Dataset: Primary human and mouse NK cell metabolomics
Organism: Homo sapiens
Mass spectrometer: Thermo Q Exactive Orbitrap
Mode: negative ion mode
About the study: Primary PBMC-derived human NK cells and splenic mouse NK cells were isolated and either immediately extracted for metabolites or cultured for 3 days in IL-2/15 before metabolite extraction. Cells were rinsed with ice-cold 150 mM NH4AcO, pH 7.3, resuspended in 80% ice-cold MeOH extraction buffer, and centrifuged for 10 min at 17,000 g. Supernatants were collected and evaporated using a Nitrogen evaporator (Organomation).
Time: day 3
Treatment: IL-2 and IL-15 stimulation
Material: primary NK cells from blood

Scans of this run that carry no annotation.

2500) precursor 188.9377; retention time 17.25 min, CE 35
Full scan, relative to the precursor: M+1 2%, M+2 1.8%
[
188.9377  999
56.9943  424
114.9633  378
82.9735  94
59.9837  74
148.9603  26
65.9134  17
]

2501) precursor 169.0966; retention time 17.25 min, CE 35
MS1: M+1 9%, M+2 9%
[
169.0968  999
71.0121  80
125.0955  76
94.8593  39
94.9918  38
]

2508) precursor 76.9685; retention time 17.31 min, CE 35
[
76.9684  999
58.9704  19
59.9656  6
]

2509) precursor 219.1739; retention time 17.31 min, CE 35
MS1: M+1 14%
[
219.1740  999
69.1009  10
143.9337  9
204.1790  9
]

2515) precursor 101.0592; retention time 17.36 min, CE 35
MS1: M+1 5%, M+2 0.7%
[
101.0592  999
74.9922  212
56.9943  101
60.9915  68
71.0120  21
99.0417  20
79.0716  15
]

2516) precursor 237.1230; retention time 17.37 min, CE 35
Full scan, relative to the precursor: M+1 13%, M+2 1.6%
[
237.1234  999
193.1328  215
115.1006  43
182.9256  38
]

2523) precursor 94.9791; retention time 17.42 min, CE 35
[
76.9684  999
94.9790  457
]

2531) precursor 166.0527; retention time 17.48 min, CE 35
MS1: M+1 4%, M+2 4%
[
166.0527  999
79.9557  349
80.9635  28
]

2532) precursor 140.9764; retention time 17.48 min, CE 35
[
74.9922  999
56.9941  49
60.9915  44
]

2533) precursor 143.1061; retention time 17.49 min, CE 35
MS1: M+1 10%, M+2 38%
[
143.1061  999
76.9898  315
99.0434  74
74.9583  44
68.0846  40
]

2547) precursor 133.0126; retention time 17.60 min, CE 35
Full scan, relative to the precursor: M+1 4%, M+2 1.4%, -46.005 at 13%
[
115.0020  999
71.0122  435
133.0124  339
89.0227  63
72.9916  63
]

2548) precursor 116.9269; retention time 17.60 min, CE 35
[
116.9269  999
99.9242  209
73.0278  13
90.9697  9
]

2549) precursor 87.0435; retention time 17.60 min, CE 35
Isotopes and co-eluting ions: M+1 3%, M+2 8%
[
87.0435  999
77.4366  47
61.2446  43
51.4229  43
]

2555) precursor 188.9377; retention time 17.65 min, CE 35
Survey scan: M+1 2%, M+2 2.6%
[
188.9377  999
56.9943  441
114.9632  372
59.9838  104
148.9600  61
82.9732  59
61.0448  20
127.0743  18
]

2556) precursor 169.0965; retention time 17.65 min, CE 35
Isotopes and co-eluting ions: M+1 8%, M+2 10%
[
169.0969  999
125.0951  54
71.0123  53
132.1745  42
]

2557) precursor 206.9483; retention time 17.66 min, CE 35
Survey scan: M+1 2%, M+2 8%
[
74.9922  999
188.9377  848
206.9490  464
140.9638  397
158.9742  364
162.9579  307
56.9942  285
122.9660  257
59.9835  162
184.8394  145
158.8993  140
81.1022  131
118.9749  123
95.9720  121
]

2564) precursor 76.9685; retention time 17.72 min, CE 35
[
76.9684  999
58.9704  24
]

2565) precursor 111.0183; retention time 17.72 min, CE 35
[
111.0184  999
67.0175  184
101.8741  147
105.8496  147
60.0085  137
]

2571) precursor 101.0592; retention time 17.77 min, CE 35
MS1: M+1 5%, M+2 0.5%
[
101.0592  999
74.9922  230
56.9943  88
60.9915  75
70.0591  14
]

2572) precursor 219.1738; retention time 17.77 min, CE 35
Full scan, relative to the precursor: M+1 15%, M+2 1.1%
[
219.1740  999
219.1428  15
218.0819  11
]

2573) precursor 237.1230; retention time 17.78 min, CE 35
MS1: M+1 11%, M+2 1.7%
[
237.1230  999
193.1330  146
213.1954  48
164.8848  39
66.8964  36
]

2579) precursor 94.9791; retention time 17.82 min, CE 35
[
76.9684  999
94.9790  480
]

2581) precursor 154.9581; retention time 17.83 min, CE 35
[
154.9581  999
136.9475  66
132.9825  25
85.8948  19
]

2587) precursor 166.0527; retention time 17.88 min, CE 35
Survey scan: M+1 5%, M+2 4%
[
166.0527  999
79.9557  331
80.9635  31
]

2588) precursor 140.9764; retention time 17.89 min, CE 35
[
74.9922  999
]

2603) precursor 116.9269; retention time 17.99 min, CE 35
[
116.9268  999
99.9241  194
73.0278  9
90.9694  8
]

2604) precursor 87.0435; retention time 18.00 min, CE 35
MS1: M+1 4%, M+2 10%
[
87.0435  999
59.4830  48
71.5798  48
80.6370  48
70.4772  45
]

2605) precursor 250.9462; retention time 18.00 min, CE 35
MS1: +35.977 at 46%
[
214.9249  999
232.9368  157
214.9457  44
]

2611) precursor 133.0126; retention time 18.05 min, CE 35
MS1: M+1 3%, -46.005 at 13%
[
115.0020  999
133.0125  417
71.0122  403
72.9915  88
89.0227  51
]

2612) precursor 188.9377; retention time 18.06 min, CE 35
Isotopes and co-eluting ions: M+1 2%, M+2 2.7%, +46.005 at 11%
[
188.9377  999
56.9943  549
114.9631  426
59.9837  128
148.9600  107
82.9732  82
99.0407  34
162.9579  34
152.0713  24
]

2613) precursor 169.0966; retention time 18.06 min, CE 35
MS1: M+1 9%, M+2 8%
[
169.0967  999
125.0955  88
62.0837  31
]

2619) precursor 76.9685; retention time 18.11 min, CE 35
[
76.9685  999
58.9704  25
59.9658  6
]

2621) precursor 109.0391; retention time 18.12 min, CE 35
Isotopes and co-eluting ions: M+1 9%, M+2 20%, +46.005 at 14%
[
97.3563  999
54.9225  917
53.4862  890
74.5650  848
70.7599  826
63.6396  822
]

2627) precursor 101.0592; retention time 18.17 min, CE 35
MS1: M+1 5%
[
101.0592  999
74.9923  233
56.9942  79
60.9915  42
]

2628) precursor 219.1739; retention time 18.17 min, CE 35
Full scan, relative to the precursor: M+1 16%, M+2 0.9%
[
219.1740  999
188.1236  10
]

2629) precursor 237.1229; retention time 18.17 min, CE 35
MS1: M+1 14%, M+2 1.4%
[
237.1232  999
193.1331  129
153.8886  36
119.1476  35
67.0612  31
]

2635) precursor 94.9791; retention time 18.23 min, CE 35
[
76.9685  999
94.9791  479
]

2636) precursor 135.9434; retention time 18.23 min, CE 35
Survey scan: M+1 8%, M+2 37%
[
109.9403  999
135.9433  716
]

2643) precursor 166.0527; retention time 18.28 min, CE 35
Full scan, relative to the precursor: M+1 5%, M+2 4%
[
166.0527  999
79.9557  369
80.9635  30
]

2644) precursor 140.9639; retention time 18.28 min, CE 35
[
74.9922  999
]
